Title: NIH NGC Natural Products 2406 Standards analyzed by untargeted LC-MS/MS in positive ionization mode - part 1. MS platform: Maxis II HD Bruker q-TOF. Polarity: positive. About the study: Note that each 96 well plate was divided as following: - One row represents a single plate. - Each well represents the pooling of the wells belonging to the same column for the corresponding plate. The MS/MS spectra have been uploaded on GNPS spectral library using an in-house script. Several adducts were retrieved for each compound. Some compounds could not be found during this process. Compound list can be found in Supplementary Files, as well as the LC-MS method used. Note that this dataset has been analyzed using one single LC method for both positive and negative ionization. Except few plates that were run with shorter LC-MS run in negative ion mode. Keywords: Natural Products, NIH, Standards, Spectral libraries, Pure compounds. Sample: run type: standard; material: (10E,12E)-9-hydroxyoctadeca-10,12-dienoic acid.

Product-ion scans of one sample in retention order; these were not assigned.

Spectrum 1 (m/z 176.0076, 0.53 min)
Tall (over 50%): m/z 95.007
Medium (15 to 50%): m/z 86.002 104.014 116.006
Short (up to 15%): m/z 76.997 77.986 87.922 90.980 94.928 96.002 107.000 125.010 129.009 146.005

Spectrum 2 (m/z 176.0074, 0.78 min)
Tall (over 50%): m/z 95.008
Medium (15 to 50%): m/z 86.003 104.013
Short (up to 15%): m/z 76.996 86.991 90.003 94.983 96.006 116.004 125.008 137.004

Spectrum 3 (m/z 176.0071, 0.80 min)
Tall (over 50%): m/z 86.003 95.008
Medium (15 to 50%): m/z 104.013 116.005
Short (up to 15%): m/z 76.996 86.994 88.000 107.000 118.990 125.004 146.005

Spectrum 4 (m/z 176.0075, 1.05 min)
Tall (over 50%): m/z 95.008
Medium (15 to 50%): m/z 86.003 86.994 104.015
Short (up to 15%): m/z 76.997 77.984 77.997 86.040 96.009 100.935 108.015 116.005 118.003 136.974

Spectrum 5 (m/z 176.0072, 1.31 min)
Tall (over 50%): m/z 86.002 95.009 104.014
Medium (15 to 50%): m/z 76.998 116.005
Short (up to 15%): m/z 69.982 77.983 79.020 86.990 87.995 95.998 96.012 96.996 107.000 125.011 146.008

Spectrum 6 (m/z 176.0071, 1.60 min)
Tall (over 50%): m/z 95.009
Medium (15 to 50%): m/z 86.003 104.014 116.005
Short (up to 15%): m/z 76.998 95.997 97.994 107.000 125.010 137.001 146.000

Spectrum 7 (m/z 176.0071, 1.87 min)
Tall (over 50%): m/z 86.003 95.008
Medium (15 to 50%): m/z 76.996 104.013 116.005
Short (up to 15%): m/z 76.907 77.979 86.999 95.999 125.010 137.001 146.009

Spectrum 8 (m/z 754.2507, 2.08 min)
Tall (over 50%): m/z 163.038
Medium (15 to 50%): m/z 369.119
Short (up to 15%): m/z 164.041

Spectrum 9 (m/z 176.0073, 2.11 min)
Tall (over 50%): m/z 95.008
Medium (15 to 50%): m/z 86.003 104.013 116.006
Short (up to 15%): m/z 76.998 77.990 86.979 87.000 95.998 106.998 146.007

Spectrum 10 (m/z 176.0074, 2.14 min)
Tall (over 50%): m/z 95.008
Medium (15 to 50%): m/z 86.003 96.005 104.013
Short (up to 15%): m/z 77.000 97.996 105.009 116.003 116.992 125.011 136.999

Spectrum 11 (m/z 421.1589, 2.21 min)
Tall (over 50%): m/z 177.054
Medium (15 to 50%): m/z 117.034 145.027
Short (up to 15%): m/z 89.038 105.046 145.007 149.056 150.017 151.040 189.062 231.064 239.108 370.026

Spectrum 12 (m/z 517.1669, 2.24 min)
Tall (over 50%): m/z 325.108
Medium (15 to 50%): m/z 201.052 237.092 265.090 293.085 307.092 326.118
Short (up to 15%): m/z 119.047 137.058 143.085 149.055 156.091 177.055 193.068 205.067 225.105 233.060 250.061 266.082 276.088 284.100 292.078 297.113

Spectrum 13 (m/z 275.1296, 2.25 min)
Tall (over 50%): m/z 79.020 107.084 135.119 197.114
Medium (15 to 50%): m/z 105.069 133.100 151.111 158.095 161.091 179.107
Short (up to 15%): m/z 80.021 91.045 93.068 95.049 105.043 109.098 116.053 119.053 120.050 125.013 134.021 139.123 147.071 162.098 164.081 174.065 197.088 198.120

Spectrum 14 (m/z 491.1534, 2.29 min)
Tall (over 50%): m/z 251.091
Medium (15 to 50%): m/z 236.068
Short (up to 15%): m/z 252.095

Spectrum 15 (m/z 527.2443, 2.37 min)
Tall (over 50%): m/z 181.085 319.190
Medium (15 to 50%): m/z 105.069 119.087 131.084 133.099 135.079 155.071 163.078 301.178 320.194 329.174 347.183
Short (up to 15%): m/z 107.085 109.064 109.102 121.066 139.039 145.100 161.094 173.129 195.097 197.132 207.142 213.113 225.163 302.181 348.188

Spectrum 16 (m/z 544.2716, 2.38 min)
Tall (over 50%): m/z 163.147 181.084 301.180 319.190 347.187 365.196
Medium (15 to 50%): m/z 97.029 105.069 119.087 133.097 151.117 182.091 195.103 329.182 348.196
Short (up to 15%): m/z 83.048 93.070 121.098 141.055 145.101 147.078 155.081 172.125 173.134 188.096 207.133 320.201 350.170

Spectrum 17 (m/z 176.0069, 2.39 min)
Tall (over 50%): m/z 86.003 95.008
Medium (15 to 50%): m/z 104.015 107.000 116.005
Short (up to 15%): m/z 76.999 77.986 86.995 94.984 96.003 97.003 99.005 100.967 107.988 116.147 126.009 146.009

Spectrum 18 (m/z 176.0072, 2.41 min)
Tall (over 50%): m/z 95.009
Medium (15 to 50%): m/z 86.004 95.999 104.015 116.005
Short (up to 15%): m/z 76.997 77.988 86.993 87.998 107.991 146.008

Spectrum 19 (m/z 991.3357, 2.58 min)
Tall (over 50%): m/z 147.044
Short (up to 15%): m/z 107.048 131.049 148.047 275.092 293.103 567.186 681.218 699.229

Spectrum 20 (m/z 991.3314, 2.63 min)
Tall (over 50%): m/z 147.043
Medium (15 to 50%): m/z 131.049 293.100
Short (up to 15%): m/z 107.048 119.050 148.049 275.091 277.105 341.098 567.187 681.219 699.230

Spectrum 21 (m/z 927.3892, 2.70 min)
Tall (over 50%): m/z 475.192
Medium (15 to 50%): m/z 301.142 476.199
Short (up to 15%): m/z 169.102 183.115

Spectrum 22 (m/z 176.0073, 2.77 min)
Tall (over 50%): m/z 95.008
Medium (15 to 50%): m/z 86.003 104.014 106.999 116.005 146.007
Short (up to 15%): m/z 76.995 77.076 86.998 96.000 97.994 108.993

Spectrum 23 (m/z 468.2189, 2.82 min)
Tall (over 50%): m/z 181.100 199.112 227.105
Medium (15 to 50%): m/z 143.083 155.082 156.094 166.077 171.115
Short (up to 15%): m/z 93.070 105.071 120.091 128.061 129.070 130.073 131.084 147.045 157.099 170.071 171.079 173.095 182.103 183.078 183.111 200.111 209.082 241.123 259.132 277.144

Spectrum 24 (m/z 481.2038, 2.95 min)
Tall (over 50%): m/z 183.117
Medium (15 to 50%): m/z 93.068 117.070 119.085 131.086 135.080 143.086 153.069 155.085 157.101 168.094 173.132 201.128 211.113 229.123
Short (up to 15%): m/z 91.055 107.085 129.067 133.066 141.070 142.077 145.100 147.080 154.075 156.090 158.105 243.136 307.158

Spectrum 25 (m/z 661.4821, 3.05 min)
Tall (over 50%): m/z 155.106 173.116 277.217
Medium (15 to 50%): m/z 107.086 156.111 195.130
Short (up to 15%): m/z 85.062 93.069 105.069 109.103 113.099 125.057 147.115 148.934 152.119 165.087 173.094 177.130 189.135 196.145 203.180 227.078 249.230 295.222 315.256 353.203 417.079 513.804

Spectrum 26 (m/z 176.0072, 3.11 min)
Tall (over 50%): m/z 86.003 95.009
Medium (15 to 50%): m/z 104.014 116.006
Short (up to 15%): m/z 76.997 86.996 96.009 96.999 125.012

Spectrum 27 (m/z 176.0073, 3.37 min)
Tall (over 50%): m/z 95.009
Medium (15 to 50%): m/z 76.997 86.004 116.005
Short (up to 15%): m/z 72.991 86.990 96.006 104.014 105.021 116.998 146.007

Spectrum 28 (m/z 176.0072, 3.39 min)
Tall (over 50%): m/z 95.009
Medium (15 to 50%): m/z 86.002 104.015 116.005
Short (up to 15%): m/z 76.998 77.989 86.992 96.000 97.997 116.997

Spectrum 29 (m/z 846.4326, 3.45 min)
Tall (over 50%): m/z 119.086 135.078 415.213
Medium (15 to 50%): m/z 107.085 281.133 416.216
Short (up to 15%): m/z 99.043 111.044 129.054 136.084 145.099 410.300 413.198

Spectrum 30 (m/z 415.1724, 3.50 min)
Tall (over 50%): m/z 179.034 195.065
Medium (15 to 50%): m/z 152.048
Short (up to 15%): m/z 95.049 105.044 122.037 124.047 139.074 148.052 151.039 180.037
